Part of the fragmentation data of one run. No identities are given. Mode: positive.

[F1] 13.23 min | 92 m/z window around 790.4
Major (over 20%): 693.618 399.242 398.238
Moderate (5 to 20%): 703.547 686.618 645.561 624.669 620.630 544.721 522.840

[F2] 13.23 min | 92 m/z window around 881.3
Major (over 20%): 804.710 761.581 759.609 753.603 744.585 743.618 735.687 734.634 642.609 636.600

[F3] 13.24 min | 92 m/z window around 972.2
Major (over 20%): 921.458 873.543 848.493 844.552 824.638 799.562 786.583 753.477 710.484 688.527

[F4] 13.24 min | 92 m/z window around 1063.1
Major (over 20%): 956.517 920.951 919.509 873.537 868.501 854.482 847.573 844.500 820.411 797.581

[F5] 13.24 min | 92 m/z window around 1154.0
Major (over 20%): 992.345 980.485 974.465 968.457 959.313 958.846 956.330 948.423 870.645 869.443

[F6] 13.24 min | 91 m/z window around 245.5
Major (over 20%): 281.046 279.155 273.950 271.953 269.955 223.985 223.061 217.103 182.957 149.020

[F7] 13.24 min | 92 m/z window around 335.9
Major (over 20%): 377.259 376.256 301.137 297.078 282.049 281.048
Moderate (5 to 20%): 360.884 299.064 298.080 283.044

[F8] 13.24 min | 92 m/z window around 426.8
Major (over 20%): 435.304 421.313 399.240 398.238 376.257
Moderate (5 to 20%): 449.789 436.305 422.317 414.212 377.260

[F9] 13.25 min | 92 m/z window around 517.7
Major (over 20%): 449.788 446.792 445.792 443.797 442.799 441.798 371.795
Moderate (5 to 20%): 486.820 482.821 459.811

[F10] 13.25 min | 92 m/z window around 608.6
Major (over 20%): 569.736 555.731 554.912 537.687 504.653 498.740 491.754 484.728 355.065 214.914

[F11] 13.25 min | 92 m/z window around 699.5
Major (over 20%): 689.157 611.683 605.619 598.722 593.656 591.665 570.694 551.146 500.757 478.728

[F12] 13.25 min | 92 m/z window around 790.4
Major (over 20%): 766.597 713.589 695.632 662.568 654.625 649.595 645.609 644.706 398.234 288.917

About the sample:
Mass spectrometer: TripleTOF 6600
